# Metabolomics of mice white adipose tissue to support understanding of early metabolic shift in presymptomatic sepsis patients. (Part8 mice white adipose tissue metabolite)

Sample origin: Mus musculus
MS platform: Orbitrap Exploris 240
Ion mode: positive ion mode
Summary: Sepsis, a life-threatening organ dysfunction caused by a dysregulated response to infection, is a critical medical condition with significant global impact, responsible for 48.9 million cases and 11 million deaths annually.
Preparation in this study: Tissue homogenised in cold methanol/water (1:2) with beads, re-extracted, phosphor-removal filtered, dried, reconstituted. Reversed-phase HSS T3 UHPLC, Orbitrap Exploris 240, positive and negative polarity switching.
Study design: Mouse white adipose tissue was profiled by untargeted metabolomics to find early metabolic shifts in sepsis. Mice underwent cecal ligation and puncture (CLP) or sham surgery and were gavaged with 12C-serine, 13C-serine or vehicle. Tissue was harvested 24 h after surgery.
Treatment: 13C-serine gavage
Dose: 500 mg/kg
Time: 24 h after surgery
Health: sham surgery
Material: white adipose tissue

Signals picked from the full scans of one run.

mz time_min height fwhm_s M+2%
137.046 5.06 3.8e7 3 -
269.088 5.06 1.2e7 3 1
537.169 5.06 8.8e6 3 -
291.070 5.06 5.0e6 5 2
559.151 5.06 4.2e6 3 -
262.165 5.06 2.7e6 3 -
153.066 5.06 2.3e6 3 -
307.044 5.06 1.5e6 3 7
118.086 5.06 1.1e6 26 -
362.086 5.07 1.4e6 3 -
223.118 5.10 1.1e6 23 -
151.096 5.15 4.3e6 4 -
89.060 5.15 1.4e6 4 -
243.183 5.20 1.2e6 3 -
132.958 5.20 9.1e5 3 -
118.086 5.22 1.0e6 8 -
208.133 5.23 1.2e6 5 -
132.958 5.27 9.6e5 4 -
118.086 5.33 1.0e6 3 -
153.041 5.34 4.8e6 3 -
285.083 5.34 3.1e6 3 -
302.196 5.34 2.6e6 3 -
307.065 5.34 1.6e6 3 -
192.138 5.34 9.7e5 4 -
268.104 5.38 8.9e6 3 -
118.086 5.40 1.1e6 5 -
243.183 5.42 1.2e7 3 -
485.358 5.42 2.6e6 3 5
252.109 5.45 1.3e6 4 -
132.958 5.45 9.6e5 3 -
132.958 5.50 1.1e6 3 -
174.136 5.52 1.6e8 3 1
128.131 5.52 5.3e7 3 -
127.125 5.52 1.1e7 3 -
173.130 5.52 9.3e6 3 -
196.118 5.52 3.8e6 3 -
574.313 5.52 2.6e6 3 -
157.110 5.52 2.2e6 3 -
274.061 5.52 1.7e6 3 9
401.185 5.52 1.3e6 3 20
573.306 5.52 1.2e6 3 -
347.266 5.52 1.1e6 3 -
746.435 5.52 1.0e6 3 -
156.104 5.52 1.0e6 3 -
137.087 5.52 9.2e5 3 -
126.118 5.52 8.4e5 3 -
232.154 5.55 1.1e7 3 1
166.086 5.57 9.0e6 3 -
120.081 5.57 5.4e6 3 -
232.154 5.62 1.2e7 3 1
243.183 5.64 1.6e7 3 -
485.358 5.64 2.5e6 3 5
316.212 5.65 1.5e6 3 -
118.086 5.65 1.0e6 17 -
302.196 5.66 7.3e6 3 2
195.123 5.68 1.5e7 3 1
89.060 5.68 1.6e6 3 -
133.086 5.68 1.4e6 3 -
118.086 5.74 9.9e5 83 -
256.850 5.75 1.1e6 3 -
384.772 5.76 3.4e6 3 -
220.118 5.80 3.2e7 3 1
242.100 5.80 3.5e6 3 -
202.107 5.80 1.1e6 3 -
221.170 5.84 1.2e6 3 -
115.039 5.88 1.1e6 3 -
300.217 5.89 9.2e5 3 -
384.772 5.90 4.0e6 3 -
256.850 5.90 1.5e6 3 -
316.212 5.91 1.4e7 3 2
253.128 5.92 1.3e6 3 -
293.191 5.95 1.8e6 4 -
250.093 5.97 1.4e6 3 -
239.149 6.01 2.7e7 3 1
256.175 6.01 2.4e6 3 -
133.086 6.01 1.6e6 3 -
132.958 6.09 1.2e6 35 -
434.780 6.09 1.0e6 3 -
300.199 6.11 3.3e6 3 -
599.390 6.11 2.0e6 4 7
159.065 6.15 4.0e6 4 -
314.181 6.15 9.4e5 3 -
188.071 6.16 2.2e6 3 -
199.058 6.16 1.4e6 6 -
205.097 6.16 1.2e6 3 -
316.212 6.18 2.1e7 3 2
708.076 6.19 6.2e6 3 -
531.560 6.19 3.7e6 3 -
531.309 6.19 2.8e6 3 -
532.061 6.19 1.1e6 3 -
117.055 6.20 1.6e6 4 -
155.154 6.21 7.1e6 3 -
300.200 6.22 1.3e7 3 -
283.175 6.22 1.0e7 3 2
599.390 6.22 2.2e6 3 7
300.700 6.22 1.7e6 3 -
246.170 6.29 1.2e7 3 1
358.207 6.31 1.1e6 3 -
441.788 6.32 2.6e6 3 -
231.170 6.32 1.1e6 3 -
130.159 6.36 3.2e6 3 -
114.091 6.37 7.2e6 3 -
344.228 6.37 7.0e6 3 2
327.201 6.37 2.2e6 3 -
503.325 6.37 8.1e5 3 30
272.186 6.39 1.9e6 3 -
416.228 6.39 9.6e5 3 -
402.233 6.43 1.3e6 3 -
105.033 6.45 2.6e6 3 -
180.066 6.45 2.4e6 3 -
234.134 6.46 6.8e6 3 -
256.116 6.46 1.8e6 3 -
388.254 6.49 8.0e6 3 3
117.070 6.49 9.5e5 4 -
205.083 6.49 8.6e5 4 -
227.175 6.51 3.2e6 3 -
446.260 6.54 8.9e5 3 -
252.166 6.56 1.0e6 3 -
503.325 6.56 9.4e5 3 31
279.134 6.57 1.0e6 3 -
670.592 6.57 9.6e5 3 -
432.280 6.58 5.2e6 3 4
331.989 6.62 9.9e5 3 -
490.286 6.62 8.2e5 3 -
194.081 6.64 5.7e6 3 6
76.039 6.64 2.6e6 3 -
216.063 6.64 8.1e5 3 -
476.306 6.66 4.9e6 3 4
850.717 6.67 8.9e6 3 -
680.775 6.67 3.5e6 3 -
680.976 6.67 3.3e6 3 -
238.099 6.68 1.8e8 3 32
850.968 6.68 8.4e6 3 -
850.466 6.68 4.6e6 3 -
681.176 6.68 1.9e6 3 -
207.057 6.68 1.9e6 3 43
680.574 6.68 1.5e6 3 -
681.377 6.68 1.3e6 3 -
534.312 6.68 1.1e6 3 -
179.062 6.68 9.2e5 3 27
220.088 6.68 9.1e5 3 -
125.016 6.68 8.5e5 3 -
430.243 6.69 8.7e6 3 4
828.960 6.69 1.1e6 3 -
221.111 6.70 2.5e6 3 -
224.084 6.70 2.2e6 3 32
520.333 6.73 3.9e6 3 -
887.735 6.73 1.3e6 3 -
887.484 6.73 1.2e6 4 -
357.215 6.74 1.3e6 3 -
240.181 6.74 1.1e6 3 -
275.113 6.74 8.6e5 6 -
564.359 6.78 2.5e6 3 -
698.864 6.80 3.9e6 3 -
698.613 6.80 2.4e6 3 -
931.148 6.80 1.8e6 3 -
608.386 6.84 1.7e6 3 -
170.118 6.85 4.4e6 3 -
210.110 6.85 1.3e6 3 -
780.789 6.86 8.3e5 3 -
172.133 6.87 2.6e6 5 -
226.141 6.87 1.4e6 3 -
155.107 6.87 1.3e6 5 -
194.115 6.87 1.3e6 5 -
780.689 6.87 9.4e5 3 -
652.412 6.88 9.1e5 3 -
163.039 6.89 1.0e6 3 -
159.065 6.90 6.0e6 3 -
236.113 6.90 4.4e6 3 -
267.132 6.90 2.3e6 3 -
200.128 6.90 1.7e6 3 -
217.107 6.93 1.0e7 3 -
173.081 6.93 1.0e6 3 -
350.208 6.94 2.8e6 3 -
276.181 6.95 1.2e6 3 -
733.085 6.95 8.4e5 3 -
662.856 6.96 9.7e5 3 -
320.207 7.00 1.5e6 3 -
174.112 7.00 1.1e6 3 -
76.039 7.00 9.7e5 3 -
219.123 7.01 1.1e6 3 -
423.275 7.01 8.7e5 3 -
113.060 7.03 2.2e6 3 -
795.717 7.03 1.6e6 3 -
795.860 7.03 1.4e6 3 -
795.574 7.03 1.3e6 3 -
796.004 7.03 8.9e5 3 -
445.288 7.05 9.3e5 3 -
467.302 7.07 8.7e5 3 -
511.328 7.11 8.7e5 3 -
241.204 7.13 2.6e6 3 -
533.341 7.14 8.8e5 3 -
352.160 7.15 2.5e7 3 3
275.113 7.15 1.3e7 3 2
357.116 7.15 4.8e6 3 -
159.065 7.15 2.5e6 5 -
219.138 7.15 9.2e5 3 -
555.354 7.15 8.8e5 3 -
229.227 7.16 9.4e5 3 -
321.131 7.17 8.5e5 3 -
